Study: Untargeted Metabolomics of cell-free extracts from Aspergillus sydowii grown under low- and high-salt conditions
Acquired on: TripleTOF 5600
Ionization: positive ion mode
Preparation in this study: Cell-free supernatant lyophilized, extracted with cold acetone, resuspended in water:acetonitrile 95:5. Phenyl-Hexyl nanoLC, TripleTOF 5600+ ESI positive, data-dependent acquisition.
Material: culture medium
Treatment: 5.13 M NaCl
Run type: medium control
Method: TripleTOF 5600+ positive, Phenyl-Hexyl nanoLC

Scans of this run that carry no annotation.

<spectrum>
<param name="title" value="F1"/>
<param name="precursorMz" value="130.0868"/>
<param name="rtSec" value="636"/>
<mz_values>61.0313 89.0620 91.0765 130.0855</mz_values>
<intensity_values>27 100 1 1</intensity_values>
</spectrum>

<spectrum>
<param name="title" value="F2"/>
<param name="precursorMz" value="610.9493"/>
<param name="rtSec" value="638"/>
<mz_values>70.0672 189.0867 256.1328 268.1297 286.1401 355.0651 356.0693 369.1815 426.1930 436.2230 475.7098 511.2875 560.7367 560.7621 561.2489 568.2727 594.2659 609.2647</mz_values>
<intensity_values>54 81 20 24 100 49 24 20 38 30 27 26 36 27 27 20 34 21</intensity_values>
</spectrum>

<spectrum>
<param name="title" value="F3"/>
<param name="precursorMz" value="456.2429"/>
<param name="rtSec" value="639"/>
<mz_values>70.0669 116.0750 127.0931 145.0959 155.0815 171.0719 171.0839 173.0946 189.0874 215.1399 225.1090 230.1036 270.1458 286.1411 328.2266 456.2371</mz_values>
<intensity_values>2 6 4 1 10 2 2 10 2 4 1 2 100 4 2 4</intensity_values>
</spectrum>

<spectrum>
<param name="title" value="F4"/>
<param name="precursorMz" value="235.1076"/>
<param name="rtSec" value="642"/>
<mz_values>57.0726 85.0661 86.0986 120.0832 123.0432 123.1173 159.9756 165.1261 175.1479 179.1081 185.1420 188.9817 189.9833 202.1081 207.1130 207.1558 217.1950 235.1082</mz_values>
<intensity_values>2 2 5 3 2 8 2 9 3 4 100 3 5 19 10 15 18 33</intensity_values>
</spectrum>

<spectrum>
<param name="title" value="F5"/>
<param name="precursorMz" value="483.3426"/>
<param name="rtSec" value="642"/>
<mz_values>129.1064 143.1165 182.1546 184.1674 244.1349 285.1921 383.2600 385.2596 465.2403 483.3400</mz_values>
<intensity_values>3 2 12 9 3 1 5 2 2 100</intensity_values>
</spectrum>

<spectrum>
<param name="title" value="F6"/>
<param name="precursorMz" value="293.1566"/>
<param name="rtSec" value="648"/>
<mz_values>120.0805 143.1150 144.1205 155.0825 171.0724 177.1034 188.9836 196.1252 205.0961 235.0130 245.1298 247.0538 247.1007 269.1320 275.1190 275.1386 285.1652 293.1578</mz_values>
<intensity_values>14 10 4 4 6 9 3 3 100 5 9 6 9 5 7 4 4 10</intensity_values>
</spectrum>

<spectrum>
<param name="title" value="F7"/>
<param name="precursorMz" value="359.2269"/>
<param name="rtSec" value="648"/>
<mz_values>86.0979 131.1187 171.0765 185.1283 197.1282 198.9399 214.1609 225.1188 228.1325 229.1083 229.2243 242.1510 246.1448 256.1335 271.2646 318.0431 359.2274</mz_values>
<intensity_values>20 11 2 4 8 6 6 24 17 4 17 100 45 7 65 2 56</intensity_values>
</spectrum>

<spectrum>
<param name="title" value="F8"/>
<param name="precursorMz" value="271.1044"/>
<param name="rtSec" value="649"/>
<mz_values>103.0748 135.1247 153.0004 181.0327 183.0488 185.1297 188.9785 197.0290 199.0420 201.0619 211.1478 225.0501 225.0899 229.0904 229.2174 253.0983 253.1218 271.1051</mz_values>
<intensity_values>3 4 4 10 31 7 3 5 5 5 5 7 3 39 19 6 3 100</intensity_values>
</spectrum>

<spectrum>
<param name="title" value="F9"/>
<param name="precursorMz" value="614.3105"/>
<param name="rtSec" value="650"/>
<mz_values>155.0823 187.0705 227.1012 256.1290 284.1237 285.1938 302.1360 313.1913 341.1417 355.1847 359.1502 383.1965 410.1657 426.2317 458.2309 539.2103 557.2303 614.3062</mz_values>
<intensity_values>19 9 13 8 31 7 100 9 8 8 84 12 16 8 69 10 7 64</intensity_values>
</spectrum>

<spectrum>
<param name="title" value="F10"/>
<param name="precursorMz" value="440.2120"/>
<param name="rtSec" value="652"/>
<mz_values>70.0656 169.1322 238.0292 238.1145 261.1310 266.1147 272.1543 319.1800 337.0992 337.1885 365.0958 365.1765 366.0949 366.1147 393.1271 422.1692 422.1949 440.2167</mz_values>
<intensity_values>4 12 3 3 3 37 8 3 3 100 4 17 13 4 5 16 3 3</intensity_values>
</spectrum>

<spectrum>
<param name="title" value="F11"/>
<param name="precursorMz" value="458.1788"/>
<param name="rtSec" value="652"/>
<mz_values>215.1297 261.1226 262.1258 272.1595 282.0979 311.0933 323.1199 337.0976 365.0931 366.1013 379.1527 384.1007 393.1228 394.1689 412.1139 422.1612 440.1508 440.1756</mz_values>
<intensity_values>3 10 11 8 4 3 4 3 10 37 3 2 4 4 2 100 5 20</intensity_values>
</spectrum>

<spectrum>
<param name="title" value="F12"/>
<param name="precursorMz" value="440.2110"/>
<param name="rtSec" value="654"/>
<mz_values>169.1340 215.1281 238.1200 261.1237 266.1120 272.1543 337.0945 337.1856 351.1452 365.0966 365.1758 366.0948 379.1365 384.0975 394.0489 422.1553 422.1877 440.2126</mz_values>
<intensity_values>14 5 4 7 51 14 5 100 4 13 29 18 4 5 4 24 8 15</intensity_values>
</spectrum>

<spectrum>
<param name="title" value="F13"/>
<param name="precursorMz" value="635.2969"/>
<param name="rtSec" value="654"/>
<mz_values>70.0670 171.0766 260.1229 261.1357 268.1205 319.1464 357.1782 357.1984 358.1730 369.1757 419.2100 447.2200 451.1721 451.2158 507.2158 623.3083 624.2896 625.3092</mz_values>
<intensity_values>23 40 100 25 21 32 49 25 28 21 41 31 27 22 37 21 29 36</intensity_values>
</spectrum>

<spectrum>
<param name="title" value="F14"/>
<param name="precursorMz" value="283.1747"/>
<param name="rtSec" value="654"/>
<mz_values>73.0667 89.0628 133.0881 151.0929 177.1131 185.1327 185.1415 192.9934 195.1279 195.1475 221.1366 237.0714 239.1515</mz_values>
<intensity_values>2 77 100 4 55 8 10 2 11 2 3 1 24</intensity_values>
</spectrum>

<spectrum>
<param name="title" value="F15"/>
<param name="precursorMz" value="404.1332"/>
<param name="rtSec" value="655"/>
<mz_values>115.0330 136.0622 170.0434 185.1284 195.0243 213.0178 224.0752 253.1292 268.0855 269.0779 270.0769 270.0927 276.0489 280.1143 312.1566 339.1589 353.1353 404.1291</mz_values>
<intensity_values>2 100 2 2 2 15 2 2 5 6 4 2 2 2 4 2 12 50</intensity_values>
</spectrum>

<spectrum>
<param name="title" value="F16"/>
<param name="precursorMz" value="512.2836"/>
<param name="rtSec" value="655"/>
<mz_values>284.1584 287.0306 327.1999 339.1524 370.1826 414.1978 423.1625 425.1503 425.1704 430.1673 442.2403 466.1802 471.1503 476.1783 483.2503 494.1785 494.2114 512.2822</mz_values>
<intensity_values>28 55 46 28 39 100 29 30 100 41 48 38 51 63 60 32 31 40</intensity_values>
</spectrum>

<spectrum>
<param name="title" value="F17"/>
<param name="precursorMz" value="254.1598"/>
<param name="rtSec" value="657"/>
<mz_values>85.0306 91.0380 127.0384 145.0490 162.0772 163.0604 163.9618 165.9042 175.1000 180.0855 184.0882 184.1030 197.1173 209.1638 237.1296 237.1492 254.1593</mz_values>
<intensity_values>6 1 8 30 3 100 1 3 3 4 1 2 1 2 4 2 36</intensity_values>
</spectrum>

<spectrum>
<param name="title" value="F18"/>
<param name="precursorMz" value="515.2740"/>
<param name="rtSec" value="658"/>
<mz_values>215.1389 229.1607 247.1125 256.1665 270.1408 272.1613 366.1740 371.2289 401.1784 423.1516 423.1808 441.1721 451.1888 469.1676 479.2575 497.2292 497.2640 497.2936</mz_values>
<intensity_values>100 42 23 22 21 84 24 25 55 18 22 19 19 25 35 75 18 33</intensity_values>
</spectrum>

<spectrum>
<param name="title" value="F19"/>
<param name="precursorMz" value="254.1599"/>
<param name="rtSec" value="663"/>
<mz_values>69.0345 85.0299 91.0416 127.0377 145.0496 162.0792 163.0599 180.0786 180.0922 198.1198 254.1578</mz_values>
<intensity_values>1 6 2 10 45 2 100 2 10 2 20</intensity_values>
</spectrum>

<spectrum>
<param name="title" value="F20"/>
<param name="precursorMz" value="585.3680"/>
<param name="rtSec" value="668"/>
<mz_values>171.0757 184.1686 202.1072 227.1368 229.1552 244.1293 261.1168 268.1266 286.1768 302.1967 325.0954 353.2319 381.2231 399.1830 399.2231 485.2832 567.2580 585.3723</mz_values>
<intensity_values>3 4 5 2 26 1 2 3 6 2 1 2 5 1 100 7 2 90</intensity_values>
</spectrum>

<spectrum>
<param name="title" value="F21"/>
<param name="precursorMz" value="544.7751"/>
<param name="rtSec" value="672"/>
<mz_values>86.0617 120.0801 171.0773 177.0997 242.1072 244.1655 301.1886 319.0517 357.1364 372.2153 372.2271 442.7287 443.2325 444.9654 485.1881 500.2228 509.1926 528.3120</mz_values>
<intensity_values>9 7 12 12 9 7 11 9 9 8 4 100 30 4 8 5 6 29</intensity_values>
</spectrum>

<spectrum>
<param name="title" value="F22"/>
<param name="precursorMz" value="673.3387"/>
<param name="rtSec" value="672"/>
<mz_values>171.0761 188.1066 242.1469 270.1497 341.1833 370.2167 398.2104 412.2542 440.2270 440.2611 483.2875 483.3195 485.2360 503.2405 511.2846 540.3203 568.2950 673.3301</mz_values>
<intensity_values>17 10 12 19 32 10 14 14 10 13 8 9 17 100 11 7 7 11</intensity_values>
</spectrum>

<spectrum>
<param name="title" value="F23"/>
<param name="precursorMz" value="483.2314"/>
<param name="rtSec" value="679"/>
<mz_values>86.0975 170.0619 189.0866 225.1224 227.1382 228.1408 229.1479 244.9993 271.0157 283.0431 285.0349 285.0557 287.0497 370.1710 370.6701 409.1006 465.1606 478.2018</mz_values>
<intensity_values>7 4 7 10 100 18 9 4 9 10 5 7 14 5 6 6 6 3</intensity_values>
</spectrum>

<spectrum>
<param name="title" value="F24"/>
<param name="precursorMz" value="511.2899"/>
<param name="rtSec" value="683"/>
<mz_values>173.0936 183.1485 211.1436 226.1177 240.1713 268.1676 283.1451 285.0526 311.2100 339.2016 368.2305 378.2051 383.2257 396.2248 457.2250 465.1734 475.2426 493.2727</mz_values>
<intensity_values>10 49 11 38 10 12 7 8 100 45 60 9 51 91 8 6 7 13</intensity_values>
</spectrum>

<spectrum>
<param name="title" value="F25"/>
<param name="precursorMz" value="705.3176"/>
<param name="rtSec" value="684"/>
<mz_values>171.0755 188.1037 227.1438 260.1242 290.1480 299.1357 318.1414 347.1918 403.1980 407.1915 418.2066 428.1992 431.1862 446.2058 488.1993 531.2542 577.2612 705.3151</mz_values>
<intensity_values>14 20 5 92 13 10 22 4 5 10 53 5 5 59 5 7 100 25</intensity_values>
</spectrum>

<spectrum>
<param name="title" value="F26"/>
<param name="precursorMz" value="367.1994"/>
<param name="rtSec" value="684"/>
<mz_values>87.0458 89.0603 125.0593 133.0848 155.0705 173.0816 195.1247 227.1377 227.1544 261.1339 280.0537 281.0179 282.0262 323.1726 326.0629 349.0811 349.1959 367.1959</mz_values>
<intensity_values>3 4 3 7 5 5 4 4 3 7 4 3 5 5 100 5 3 83</intensity_values>
</spectrum>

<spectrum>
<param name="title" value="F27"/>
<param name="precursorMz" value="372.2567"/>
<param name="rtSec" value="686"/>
<mz_values>73.0483 133.0860 177.1125 267.0002 267.9980 268.9831 282.0463 283.1771 285.0523 326.0543 326.1008 327.2004 331.0549 340.0293 355.0587 355.0809 356.0710 372.2579</mz_values>
<intensity_values>5 6 5 15 44 2 6 3 2 26 4 41 2 2 2 3 100 13</intensity_values>
</spectrum>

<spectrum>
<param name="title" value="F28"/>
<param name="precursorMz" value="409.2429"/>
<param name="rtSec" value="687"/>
<mz_values>86.0972 153.1331 181.1359 183.1141 199.1428 209.1289 213.0731 227.1383 322.0481 322.0603 327.0610 340.0632 363.0650 363.1442 368.0500 368.0733 391.1908 391.2267</mz_values>
<intensity_values>2 1 4 3 2 2 2 100 1 4 2 1 6 4 3 2 14 1</intensity_values>
</spectrum>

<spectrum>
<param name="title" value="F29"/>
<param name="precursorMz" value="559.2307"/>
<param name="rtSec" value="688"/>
<mz_values>189.0930 244.1203 258.1174 276.1190 284.1628 333.0852 379.1145 389.2076 395.6724 416.1576 424.6725 426.2818 430.1767 457.2245 459.6930 481.1964 481.6780 508.2051</mz_values>
<intensity_values>6 6 5 100 5 7 4 5 7 5 4 4 17 6 12 11 15 5</intensity_values>
</spectrum>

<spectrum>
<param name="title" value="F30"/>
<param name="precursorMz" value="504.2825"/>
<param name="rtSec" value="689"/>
<mz_values>70.0680 127.0871 129.1024 155.0815 171.0760 187.1076 244.1293 268.1297 325.1513 339.1660 343.1978 396.2030 410.2376 424.2178 438.2249 467.2572 481.2388 495.2520</mz_values>
<intensity_values>11 12 18 34 15 100 87 11 9 18 16 17 15 11 51 11 23 18</intensity_values>
</spectrum>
